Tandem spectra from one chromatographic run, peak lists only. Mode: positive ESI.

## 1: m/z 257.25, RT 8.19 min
mz:95.09 int:0.39
mz:116.93 int:0.25
mz:134.95 int:0.43
mz:144.91 int:0.33
mz:176.94 int:0.33
mz:188.98 int:0.23
mz:194.91 int:0.41
mz:198.94 int:0.28
mz:199.96 int:0.36
mz:216.93 int:0.29
mz:228.16 int:0.27
mz:234.94 int:1.00
mz:236.95 int:0.40
mz:252.96 int:0.73

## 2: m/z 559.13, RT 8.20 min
mz:220.95 int:0.23
mz:235.10 int:0.18
mz:288.93 int:0.40
mz:288.96 int:0.19
mz:301.21 int:0.54
mz:302.22 int:0.19
mz:308.88 int:0.21
mz:384.27 int:0.20
mz:390.00 int:0.21
mz:411.69 int:0.19
mz:420.85 int:0.19
mz:473.40 int:0.19
mz:513.12 int:0.29
mz:559.13 int:1.00

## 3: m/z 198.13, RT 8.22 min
mz:97.99 int:0.27
mz:114.09 int:0.31
mz:114.97 int:0.27
mz:134.94 int:0.32
mz:138.95 int:0.25
mz:140.95 int:0.21
mz:156.96 int:1.00
mz:157.14 int:0.24
mz:157.97 int:0.34
mz:158.15 int:0.20
mz:158.97 int:0.47
mz:160.11 int:0.30
mz:174.97 int:0.28
mz:176.98 int:0.30

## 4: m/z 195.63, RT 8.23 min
mz:114.05 int:0.50
mz:116.93 int:0.27
mz:126.02 int:0.46
mz:138.95 int:0.48
mz:156.97 int:0.84
mz:162.90 int:0.45
mz:166.05 int:0.35
mz:171.98 int:0.46
mz:172.14 int:0.12
mz:174.97 int:1.00
mz:191.94 int:0.44

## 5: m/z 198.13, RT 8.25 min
mz:112.99 int:0.43
mz:116.93 int:0.36
mz:122.95 int:0.50
mz:134.94 int:0.32
mz:138.95 int:0.50
mz:156.96 int:0.61
mz:162.94 int:0.41
mz:171.96 int:0.41
mz:174.97 int:1.00
mz:175.97 int:0.46
mz:176.98 int:0.63
mz:184.10 int:0.33
mz:185.12 int:0.28
mz:192.99 int:0.49

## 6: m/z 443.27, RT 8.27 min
mz:112.99 int:0.14
mz:140.99 int:0.12
mz:193.05 int:0.07
mz:243.13 int:0.08
mz:279.93 int:0.09
mz:299.22 int:0.07
mz:323.23 int:0.52
mz:324.23 int:0.13
mz:341.24 int:1.00
mz:342.24 int:0.23
mz:345.23 int:0.09
mz:359.25 int:0.88
mz:360.25 int:0.09
mz:377.25 int:0.10

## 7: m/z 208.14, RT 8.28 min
mz:57.99 int:0.31
mz:105.08 int:0.65
mz:125.99 int:0.52
mz:131.00 int:1.00
mz:139.96 int:0.52
mz:144.00 int:0.38
mz:145.94 int:0.47
mz:148.97 int:0.30
mz:149.02 int:0.48
mz:190.17 int:0.42
mz:203.94 int:0.42

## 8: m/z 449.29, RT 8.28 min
mz:90.98 int:0.53
mz:107.97 int:0.53
mz:121.06 int:0.55
mz:136.92 int:0.51
mz:137.03 int:0.60
mz:236.62 int:0.47
mz:254.13 int:0.52
mz:264.13 int:0.62
mz:265.27 int:0.48
mz:345.22 int:1.00
mz:364.24 int:1.00
mz:378.27 int:0.50
mz:381.29 int:0.53
mz:447.31 int:0.53

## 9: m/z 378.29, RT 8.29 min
mz:109.10 int:0.09
mz:112.03 int:1.00
mz:112.53 int:0.21
mz:121.03 int:0.11
mz:149.01 int:0.10
mz:223.05 int:0.61
mz:241.06 int:0.09
mz:245.16 int:0.77
mz:245.66 int:0.25
mz:246.17 int:0.21
mz:323.23 int:0.16
mz:341.24 int:0.15
mz:342.24 int:0.08
mz:359.25 int:0.22

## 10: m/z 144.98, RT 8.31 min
mz:103.96 int:1.00
mz:121.97 int:0.82
mz:131.06 int:0.49
mz:131.96 int:0.47
mz:132.07 int:0.50
mz:132.64 int:0.12
mz:132.98 int:0.16

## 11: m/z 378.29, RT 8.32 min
mz:106.95 int:0.23
mz:112.03 int:1.00
mz:112.53 int:0.38
mz:158.97 int:0.33
mz:223.05 int:0.47
mz:245.16 int:0.42
mz:276.89 int:0.20
mz:284.91 int:0.22
mz:296.09 int:0.22
mz:322.90 int:0.20
mz:323.22 int:0.24
mz:333.09 int:0.24
mz:342.25 int:0.21
mz:378.33 int:0.27

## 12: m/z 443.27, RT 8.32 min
mz:112.99 int:0.39
mz:125.00 int:0.19
mz:165.06 int:0.24
mz:197.09 int:0.19
mz:274.19 int:0.24
mz:323.23 int:0.55
mz:341.23 int:0.85
mz:342.24 int:0.35
mz:342.26 int:0.24
mz:343.26 int:0.19
mz:359.25 int:1.00
mz:377.26 int:0.30
mz:415.26 int:0.21
mz:440.23 int:0.23

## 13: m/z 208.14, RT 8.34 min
mz:97.99 int:0.45
mz:98.98 int:0.58
mz:99.67 int:0.29
mz:131.00 int:0.37
mz:137.13 int:0.54
mz:144.00 int:1.00
mz:145.01 int:0.36
mz:149.01 int:0.36
mz:155.07 int:0.43
mz:160.06 int:0.49
mz:176.99 int:0.70
mz:193.95 int:0.71
mz:194.91 int:0.40
mz:208.31 int:0.23

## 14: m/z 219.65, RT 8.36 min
mz:95.09 int:0.21
mz:97.02 int:0.19
mz:98.98 int:0.23
mz:100.99 int:0.19
mz:109.10 int:0.18
mz:110.11 int:0.26
mz:112.99 int:0.39
mz:113.99 int:0.20
mz:119.00 int:0.19
mz:131.00 int:1.00
mz:135.00 int:0.26
mz:149.01 int:0.61
mz:172.04 int:0.22
mz:195.01 int:0.20

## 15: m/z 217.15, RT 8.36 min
mz:98.97 int:0.20
mz:112.99 int:0.17
mz:113.99 int:0.18
mz:131.00 int:1.00
mz:132.00 int:0.17
mz:133.92 int:0.18
mz:146.94 int:0.19
mz:149.01 int:0.37
mz:165.46 int:0.20
mz:168.06 int:0.12
mz:174.98 int:0.20
mz:180.12 int:0.13
mz:203.14 int:0.11
mz:217.10 int:0.19

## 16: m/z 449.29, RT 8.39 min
mz:90.98 int:0.25
mz:219.09 int:0.22
mz:271.11 int:0.20
mz:277.14 int:0.48
mz:323.23 int:0.22
mz:327.22 int:0.24
mz:329.25 int:1.00
mz:341.24 int:0.30
mz:345.23 int:0.37
mz:359.22 int:0.21
mz:381.30 int:0.65
mz:389.33 int:0.21
mz:403.28 int:0.20
mz:447.32 int:0.24

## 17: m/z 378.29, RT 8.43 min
mz:112.03 int:0.43
mz:131.00 int:0.34
mz:208.64 int:0.18
mz:223.05 int:0.37
mz:245.16 int:1.00
mz:245.66 int:0.21
mz:246.16 int:0.20
mz:254.17 int:0.26
mz:267.27 int:0.27
mz:323.23 int:0.47
mz:341.24 int:0.60
mz:341.30 int:0.29
mz:359.25 int:0.23
mz:378.29 int:0.24

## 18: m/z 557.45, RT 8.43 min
mz:129.99 int:0.03
mz:233.16 int:0.03
mz:245.16 int:0.05
mz:377.25 int:0.03
mz:377.76 int:0.03
mz:378.29 int:1.00
mz:378.79 int:0.42
mz:379.30 int:0.10
mz:379.79 int:0.03
mz:387.30 int:0.05
mz:387.81 int:0.04
mz:529.20 int:0.03
mz:555.40 int:0.03
mz:557.29 int:0.04

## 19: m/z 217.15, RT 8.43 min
mz:98.99 int:0.37
mz:101.00 int:0.23
mz:112.99 int:1.00
mz:131.00 int:0.55
mz:149.01 int:0.28
mz:162.94 int:0.15
mz:167.03 int:0.32
mz:201.95 int:0.32
mz:202.15 int:0.30
mz:217.11 int:0.78

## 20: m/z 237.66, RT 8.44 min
mz:108.14 int:0.10
mz:109.11 int:0.14
mz:112.99 int:0.33
mz:123.11 int:0.11
mz:125.10 int:0.13
mz:131.00 int:1.00
mz:132.01 int:0.12
mz:136.08 int:0.22
mz:149.01 int:0.29
mz:152.96 int:0.13
mz:166.13 int:0.10
mz:199.89 int:0.13
mz:225.41 int:0.10
mz:233.04 int:0.10

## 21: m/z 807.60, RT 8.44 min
mz:184.07 int:0.56
mz:199.10 int:0.14
mz:226.95 int:0.15
mz:255.13 int:0.15
mz:313.12 int:0.15
mz:314.27 int:0.14
mz:381.30 int:1.00
mz:382.30 int:0.44
mz:446.19 int:0.16
mz:446.89 int:0.17
mz:447.85 int:0.14
mz:453.32 int:0.24
mz:804.57 int:0.52
mz:807.58 int:0.14

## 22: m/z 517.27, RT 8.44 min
mz:74.76 int:0.40
mz:137.02 int:0.37
mz:158.96 int:0.78
mz:257.12 int:0.43
mz:291.22 int:0.41
mz:317.86 int:0.37
mz:319.92 int:0.40
mz:341.24 int:0.44
mz:353.09 int:0.60
mz:378.29 int:0.50
mz:381.30 int:1.00
mz:382.30 int:0.97
mz:403.30 int:0.38
mz:444.80 int:0.50

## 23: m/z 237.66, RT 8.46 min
mz:112.99 int:0.42
mz:127.57 int:0.31
mz:131.00 int:1.00
mz:132.01 int:0.47
mz:134.58 int:0.31
mz:149.01 int:0.25
mz:157.02 int:0.27
mz:162.06 int:0.29
mz:167.02 int:0.30
mz:172.03 int:0.28
mz:175.07 int:0.23
mz:191.93 int:0.31
mz:192.44 int:0.31
mz:203.06 int:0.27

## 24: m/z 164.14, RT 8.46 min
mz:94.07 int:0.43
mz:106.06 int:0.30
mz:120.08 int:0.38
mz:131.08 int:0.36
mz:133.94 int:0.30
mz:133.99 int:0.24
mz:134.10 int:1.00
mz:135.10 int:0.88
mz:136.11 int:0.35
mz:140.03 int:0.22
mz:149.13 int:0.41
mz:150.13 int:0.32
mz:158.34 int:0.25
mz:164.14 int:0.23

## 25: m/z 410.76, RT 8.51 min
mz:250.17 int:0.20
mz:283.15 int:0.24
mz:319.19 int:0.21
mz:328.16 int:0.22
mz:331.24 int:0.23
mz:343.20 int:1.00
mz:344.20 int:0.30
mz:347.08 int:0.21
mz:361.21 int:0.41
mz:362.65 int:0.20
mz:371.75 int:0.22
mz:387.79 int:0.23
mz:391.28 int:0.22
mz:400.81 int:0.21

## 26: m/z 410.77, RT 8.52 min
mz:144.93 int:0.17
mz:184.08 int:0.19
mz:264.27 int:0.16
mz:295.21 int:0.20
mz:296.88 int:0.16
mz:301.15 int:0.19
mz:343.19 int:1.00
mz:343.25 int:0.17
mz:344.20 int:0.23
mz:345.20 int:0.23
mz:347.19 int:0.24
mz:361.21 int:0.25
mz:363.27 int:0.17
mz:408.27 int:0.17

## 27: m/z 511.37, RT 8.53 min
mz:123.04 int:0.21
mz:135.00 int:0.12
mz:137.06 int:0.14
mz:199.99 int:0.18
mz:225.06 int:0.14
mz:269.14 int:0.17
mz:294.95 int:0.14
mz:382.85 int:0.17
mz:409.23 int:0.26
mz:409.79 int:0.15
mz:442.26 int:0.15
mz:484.80 int:0.12
mz:511.36 int:1.00
mz:511.57 int:0.19

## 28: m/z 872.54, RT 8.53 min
mz:184.08 int:0.28
mz:224.69 int:0.33
mz:259.13 int:0.33
mz:265.60 int:0.26
mz:381.30 int:0.52
mz:491.94 int:0.26
mz:494.86 int:0.28
mz:511.26 int:0.27
mz:740.65 int:0.30
mz:745.48 int:0.43
mz:748.31 int:0.32
mz:804.56 int:1.00
mz:805.56 int:0.39
mz:809.96 int:0.38

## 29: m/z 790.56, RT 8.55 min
mz:125.00 int:0.17
mz:164.01 int:0.18
mz:184.07 int:1.00
mz:295.95 int:0.18
mz:314.62 int:0.18
mz:429.22 int:0.17
mz:433.78 int:0.17
mz:523.67 int:0.17
mz:605.55 int:0.39
mz:606.55 int:0.26
mz:649.52 int:0.21
mz:690.47 int:0.17
mz:726.54 int:0.18
mz:790.53 int:0.27

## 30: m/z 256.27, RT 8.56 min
mz:94.08 int:0.36
mz:98.10 int:0.41
mz:109.99 int:0.41
mz:116.98 int:0.31
mz:147.07 int:0.51
mz:162.95 int:0.29
mz:198.92 int:1.00
mz:214.92 int:0.59
mz:216.92 int:0.26
mz:219.92 int:0.31
mz:234.94 int:0.36
mz:238.26 int:0.40
mz:253.10 int:0.29

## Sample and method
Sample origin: Homo sapiens
Mass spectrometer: maXis
Preparation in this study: Mucus samples analysed by UPLC-MS/MS on a maXis QTOF instrument.
Material: sinus mucus
Title: CF sinusitis samples
